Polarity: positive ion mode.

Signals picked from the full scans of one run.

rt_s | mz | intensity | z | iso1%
670 | 155.006 | 1.9e1 | - | -
670 | 334.175 | 8.1e0 | - | -
670 | 223.993 | 6.1e0 | - | -
670 | 102.100 | 1.5e1 | - | -
670 | 124.958 | 4.1e0 | - | -
671 | 261.228 | 8.1e0 | - | -
671 | 506.264 | 9.1e0 | - | -
671 | 636.209 | 9.0e0 | - | -
671 | 110.522 | 6.1e0 | - | -
672 | 182.994 | 2.1e1 | - | -
672 | 185.994 | 9.1e0 | - | -
672 | 522.787 | 7.3e0 | - | -
672 | 113.020 | 1.5e1 | - | -
673 | 101.506 | 4.1e0 | - | -
674 | 337.277 | 1.8e1 | - | -
674 | 497.317 | 1.6e1 | - | -
674 | 261.233 | 1.2e1 | - | -
674 | 112.968 | 1.1e1 | - | -
674 | 117.962 | 7.1e0 | - | -
674 | 637.209 | 8.1e0 | - | -
676 | 128.957 | 3.4e1 | - | -
676 | 259.223 | 1.3e1 | - | -
676 | 223.999 | 1.0e1 | - | -
676 | 113.018 | 1.0e1 | - | -
676 | 527.247 | 2.5e1 | - | -
677 | 505.261 | 4.1e1 | - | -
677 | 143.966 | 2.1e1 | - | -
677 | 102.097 | 1.9e1 | - | -
677 | 601.268 | 8.1e0 | - | -
677 | 334.260 | 3.4e1 | - | -
677 | 111.524 | 2.8e1 | - | -
677 | 111.981 | 1.3e1 | - | -
678 | 139.995 | 3.2e1 | - | -
678 | 155.003 | 4.2e1 | - | -
678 | 229.050 | 9.1e0 | - | -
679 | 367.383 | 4.1e0 | - | -
679 | 489.271 | 1.4e1 | - | -
679 | 568.236 | 6.5e0 | - | -
680 | 527.254 | 1.7e1 | - | -
680 | 101.510 | 6.1e0 | - | -
680 | 337.276 | 2.7e1 | - | -
680 | 558.163 | 9.1e0 | - | -
681 | 184.993 | 2.6e1 | - | -
681 | 112.969 | 9.5e0 | - | -
681 | 113.023 | 1.8e1 | - | -
681 | 240.109 | 1.1e1 | - | -
681 | 634.220 | 7.1e0 | - | -
681 | 149.952 | 5.1e0 | - | -
682 | 507.278 | 2.9e1 | - | -
682 | 336.265 | 2.3e1 | - | -
682 | 482.330 | 1.4e1 | - | -
682 | 581.302 | 9.1e0 | - | -
682 | 261.230 | 8.1e0 | - | -
682 | 102.094 | 1.5e1 | - | -
682 | 596.326 | 6.6e0 | - | -
682 | 467.143 | 6.1e0 | - | -
682 | 130.006 | 4.1e0 | - | -
683 | 452.252 | 2.8e1 | - | -
683 | 111.986 | 1.1e1 | - | -
683 | 185.980 | 8.1e0 | - | -
684 | 128.956 | 2.1e1 | - | -
684 | 241.889 | 1.2e1 | - | -
684 | 601.265 | 8.1e0 | - | -
684 | 113.968 | 4.3e1 | - | -
684 | 527.240 | 2.1e1 | - | -
684 | 413.236 | 8.1e0 | - | -
684 | 159.968 | 7.1e0 | - | -
685 | 634.198 | 1.2e1 | - | -
685 | 201.011 | 2.0e1 | - | -
686 | 139.991 | 3.2e1 | - | -
686 | 336.275 | 2.4e1 | - | -
686 | 507.289 | 2.2e1 | - | -
686 | 401.310 | 4.1e0 | - | -
686 | 184.993 | 2.6e1 | - | -
686 | 101.075 | 1.6e1 | - | -
687 | 186.967 | 2.0e1 | - | -
687 | 288.634 | 1.7e1 | - | -
687 | 632.208 | 1.4e1 | - | -
687 | 559.193 | 1.0e1 | - | -
687 | 635.220 | 1.9e1 | - | -
687 | 241.893 | 1.6e1 | - | -
687 | 113.019 | 1.5e1 | - | -
687 | 632.194 | 7.2e0 | - | -
688 | 537.315 | 2.7e1 | - | -
688 | 497.329 | 1.9e1 | - | -
688 | 261.227 | 1.6e1 | - | -
688 | 102.131 | 5.5e0 | - | -
689 | 597.314 | 2.7e1 | - | -
689 | 546.377 | 6.1e0 | - | -
689 | 117.967 | 1.1e1 | - | -
689 | 568.247 | 8.1e0 | - | -
689 | 158.005 | 7.1e0 | - | -
689 | 546.778 | 4.1e0 | - | -
690 | 145.965 | 8.6e0 | - | -
690 | 144.987 | 7.1e0 | - | -
690 | 101.013 | 6.1e0 | - | -
690 | 596.322 | 5.1e0 | - | -
691 | 479.297 | 3.6e1 | - | -
691 | 568.237 | 9.1e0 | - | -
691 | 182.987 | 2.2e1 | - | -
